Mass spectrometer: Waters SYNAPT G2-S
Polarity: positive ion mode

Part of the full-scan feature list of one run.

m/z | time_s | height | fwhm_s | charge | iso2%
236.981 | 518 | 2.8e2 | 4 | - | -
288.787 | 518 | 2.7e2 | 2 | - | -
630.371 | 518 | 4.7e2 | 3 | - | -
331.211 | 518 | 3.3e2 | 2 | - | -
172.989 | 518 | 3.9e2 | 3 | - | -
301.161 | 518 | 3.9e2 | 5 | - | -
103.948 | 518 | 2.7e2 | 12 | - | -
277.104 | 519 | 2.5e2 | 8 | - | -
191.138 | 519 | 4.8e2 | 4 | - | -
192.154 | 520 | 2.4e2 | 2 | - | -
213.105 | 520 | 6.3e2 | 6 | - | -
171.143 | 520 | 5.7e2 | 4 | - | -
124.957 | 520 | 3.0e2 | 4 | - | -
236.164 | 520 | 2.9e2 | 7 | - | -
233.074 | 520 | 5.6e2 | 8 | - | -
124.080 | 520 | 2.8e2 | 10 | - | -
116.968 | 523 | 3.1e2 | 4 | - | -
367.269 | 523 | 3.8e2 | 4 | - | -
161.073 | 523 | 2.5e2 | 6 | - | -
195.907 | 523 | 2.5e2 | 6 | - | -
293.107 | 523 | 2.4e2 | 12 | - | -
76.998 | 523 | 5.4e2 | 9 | - | -
317.049 | 523 | 4.0e2 | 1 | - | -
199.176 | 523 | 2.9e2 | 7 | - | -
281.097 | 524 | 3.1e2 | 5 | - | -
190.928 | 524 | 3.6e2 | 10 | - | -
173.074 | 524 | 5.3e2 | 11 | - | -
257.133 | 524 | 4.0e2 | 2 | - | -
144.977 | 524 | 2.6e2 | 7 | - | -
230.886 | 524 | 2.4e2 | 12 | - | -
219.170 | 524 | 2.7e2 | 2 | - | -
367.274 | 525 | 5.1e2 | 3 | - | -
156.036 | 525 | 2.5e2 | 3 | - | -
271.149 | 525 | 2.4e2 | 8 | - | -
197.125 | 525 | 2.5e2 | 2 | - | -
214.913 | 526 | 4.4e2 | 2 | - | -
192.155 | 527 | 3.9e2 | 1 | - | -
151.051 | 527 | 3.1e2 | 3 | - | -
200.140 | 527 | 3.6e2 | 5 | - | -
390.260 | 527 | 2.9e2 | 2 | - | -
102.006 | 527 | 2.6e2 | 6 | - | -
317.182 | 527 | 2.5e2 | 3 | - | -
130.959 | 528 | 2.9e2 | 5 | - | -
133.095 | 528 | 2.7e2 | 7 | - | -
214.913 | 528 | 3.8e2 | 4 | - | -
194.112 | 528 | 3.8e2 | 6 | - | -
118.058 | 528 | 3.6e2 | 6 | - | -
329.159 | 528 | 4.8e2 | 3 | - | -
139.032 | 528 | 2.9e2 | 4 | - | -
284.294 | 529 | 2.9e2 | 9 | - | -
101.052 | 529 | 4.2e2 | 4 | - | -
281.049 | 529 | 3.9e2 | 2 | - | -
161.071 | 529 | 2.9e2 | 14 | - | -
161.090 | 529 | 2.7e2 | 2 | - | -
317.182 | 529 | 2.5e2 | 4 | - | -
195.906 | 529 | 2.5e2 | 2 | - | -
389.258 | 530 | 4.3e2 | 2 | - | -
257.133 | 530 | 4.5e2 | 4 | - | -
219.051 | 530 | 3.7e2 | 3 | - | -
179.062 | 531 | 3.5e2 | 2 | - | -
174.007 | 532 | 5.4e2 | 7 | - | -
91.047 | 532 | 3.2e2 | 8 | - | -
191.099 | 532 | 2.7e2 | 3 | - | -
230.886 | 532 | 2.5e2 | 3 | - | -
281.050 | 533 | 4.1e2 | 5 | - | -
281.098 | 533 | 3.0e2 | 4 | - | -
178.063 | 533 | 5.0e2 | 3 | - | -
329.155 | 533 | 2.8e2 | 4 | - | -
141.977 | 533 | 5.7e2 | 4 | - | -
329.159 | 533 | 3.6e2 | 3 | - | -
149.016 | 533 | 3.1e2 | 3 | - | -
252.127 | 533 | 2.8e2 | 5 | - | -
144.976 | 533 | 2.5e2 | 3 | - | -
118.024 | 533 | 4.1e2 | 1 | - | -
104.001 | 533 | 3.4e2 | 2 | - | -
357.171 | 533 | 2.4e2 | 7 | - | -
235.042 | 534 | 6.3e2 | 18 | - | -
138.036 | 534 | 5.1e2 | 8 | - | -
251.016 | 534 | 4.4e2 | 2 | - | -
311.203 | 534 | 3.7e2 | 9 | - | -
218.152 | 534 | 2.5e2 | 3 | - | -
213.107 | 534 | 2.4e2 | 2 | - | -
151.051 | 534 | 3.7e2 | 6 | - | -
327.177 | 535 | 2.7e2 | 7 | - | -
219.053 | 535 | 2.5e2 | 5 | - | -
293.109 | 535 | 2.5e2 | 6 | - | -
230.143 | 535 | 4.9e2 | 3 | - | -
184.880 | 535 | 3.3e2 | 4 | - | -
284.235 | 535 | 3.1e2 | 1 | - | -
201.108 | 535 | 2.8e2 | 4 | - | -
173.073 | 535 | 5.4e2 | 2 | - | -
137.958 | 535 | 2.8e2 | 2 | - | -
176.924 | 535 | 2.5e2 | 4 | - | -
156.036 | 536 | 3.1e2 | 3 | - | -
276.195 | 536 | 2.9e2 | 1 | - | -
239.121 | 536 | 2.9e2 | 5 | - | -
387.239 | 536 | 3.7e2 | 4 | - | -
389.257 | 536 | 2.8e2 | 2 | - | -
217.952 | 536 | 2.6e2 | 5 | - | -
284.294 | 536 | 5.5e2 | 6 | - | -
171.114 | 536 | 2.6e2 | 4 | - | -
118.023 | 537 | 2.5e2 | 6 | - | -
179.059 | 537 | 2.4e2 | 2 | - | -
233.076 | 537 | 3.5e2 | 3 | - | -
308.210 | 537 | 2.5e2 | 3 | - | -
91.013 | 537 | 2.4e2 | 17 | - | -
232.986 | 537 | 2.4e2 | 4 | - | -
182.185 | 537 | 3.5e2 | 6 | - | -
139.032 | 537 | 2.4e2 | 5 | - | -
200.140 | 539 | 4.4e2 | 9 | - | -
141.952 | 539 | 3.9e2 | 5 | - | -
118.025 | 540 | 3.7e2 | 4 | - | -
302.232 | 540 | 4.2e2 | 5 | - | -
212.197 | 540 | 2.7e2 | 4 | - | -
269.097 | 540 | 2.6e2 | 8 | - | -
74.089 | 540 | 2.4e2 | 3 | - | -
72.929 | 540 | 3.9e2 | 9 | - | -
230.142 | 540 | 3.6e2 | 5 | - | -
337.247 | 540 | 3.1e2 | 4 | - | -
317.050 | 540 | 3.0e2 | 7 | - | -
312.326 | 540 | 2.6e2 | 5 | - | -
327.140 | 540 | 2.4e2 | 3 | - | -
101.052 | 541 | 2.4e2 | 7 | - | -
353.221 | 541 | 4.5e2 | 3 | - | -
138.039 | 541 | 3.1e2 | 2 | - | -
216.124 | 541 | 2.4e2 | 3 | - | -
236.164 | 542 | 4.3e2 | 3 | - | -
133.057 | 542 | 3.2e2 | 2 | - | -
329.138 | 542 | 3.1e2 | 2 | - | -
208.165 | 542 | 6.2e2 | 3 | - | -
157.078 | 542 | 3.4e2 | 3 | - | -
213.105 | 543 | 3.0e2 | 2 | - | -
201.882 | 543 | 2.6e2 | 17 | - | -
293.106 | 543 | 2.6e2 | 6 | - | -
191.138 | 543 | 5.8e2 | 14 | - | -
180.169 | 543 | 5.7e2 | 3 | - | -
487.203 | 543 | 3.0e2 | 4 | - | -
219.051 | 543 | 2.6e2 | 6 | - | -
115.957 | 544 | 4.8e2 | 2 | - | -
144.975 | 544 | 3.8e2 | 2 | - | -
175.069 | 544 | 2.4e2 | 7 | - | -
198.180 | 544 | 5.0e2 | 3 | - | -
191.934 | 544 | 2.5e2 | 2 | - | -
185.109 | 544 | 2.4e2 | 3 | - | -
163.142 | 544 | 2.8e2 | 3 | - | -
97.961 | 545 | 6.2e2 | 11 | - | -
190.927 | 545 | 3.4e2 | 2 | - | -
149.017 | 545 | 2.8e2 | 5 | - | -
431.231 | 545 | 2.6e2 | 1 | - | -
457.133 | 545 | 2.4e2 | 5 | - | -
171.146 | 545 | 3.7e2 | 2 | - | -
130.960 | 545 | 3.1e2 | 9 | - | -
237.144 | 545 | 2.4e2 | 3 | - | -
230.887 | 545 | 2.4e2 | 1 | - | -
471.229 | 546 | 3.4e2 | 6 | - | -
174.143 | 546 | 2.5e2 | 5 | - | -
103.948 | 546 | 3.3e2 | 2 | - | -
206.186 | 546 | 2.4e2 | 5 | - | -
302.078 | 547 | 2.9e2 | 3 | - | -
331.212 | 547 | 2.5e2 | 3 | - | -
317.049 | 547 | 4.1e2 | 2 | - | -
471.222 | 547 | 2.8e2 | 1 | - | -
204.132 | 547 | 2.7e2 | 3 | - | -
102.006 | 547 | 2.7e2 | 2 | - | -
219.134 | 547 | 2.6e2 | 3 | - | -
329.194 | 547 | 3.8e2 | 3 | - | -
183.107 | 547 | 3.3e2 | 4 | - | -
103.948 | 548 | 3.2e2 | 2 | - | -
350.256 | 548 | 2.5e2 | 6 | - | -
194.113 | 549 | 4.0e2 | 10 | - | -
284.236 | 549 | 3.6e2 | 2 | - | -
163.032 | 549 | 2.9e2 | 3 | - | -
281.099 | 550 | 3.0e2 | 3 | - | -
144.132 | 550 | 4.2e2 | 2 | - | -
151.916 | 550 | 4.0e2 | 1 | - | -
197.124 | 550 | 3.1e2 | 5 | - | -
161.091 | 550 | 2.7e2 | 5 | - | -
219.052 | 550 | 3.3e2 | 4 | - | -
118.079 | 550 | 2.4e2 | 2 | - | -
241.071 | 550 | 2.4e2 | 3 | - | -
413.270 | 551 | 3.9e2 | 2 | - | -
192.155 | 551 | 3.3e2 | 2 | - | -
209.149 | 551 | 2.8e2 | 4 | - | -
359.206 | 551 | 3.8e2 | 7 | - | -
301.198 | 552 | 3.8e2 | 8 | - | -
201.883 | 552 | 3.0e2 | 2 | - | -
149.017 | 552 | 2.4e2 | 4 | - | -
170.992 | 552 | 4.8e2 | 4 | - | -
172.989 | 552 | 3.4e2 | 1 | - | -
142.959 | 552 | 3.2e2 | 5 | - | -
171.143 | 552 | 3.9e2 | 6 | - | -
425.318 | 552 | 3.8e2 | 6 | - | -
175.070 | 552 | 2.4e2 | 10 | - | -
146.973 | 553 | 3.9e2 | 4 | - | -
112.948 | 553 | 3.6e2 | 4 | - | -
284.238 | 553 | 2.9e2 | 5 | - | -
208.966 | 553 | 5.5e2 | 5 | - | -
290.947 | 553 | 4.4e2 | 5 | - | -
292.943 | 553 | 3.3e2 | 5 | - | -
233.078 | 553 | 3.3e2 | 5 | - | -
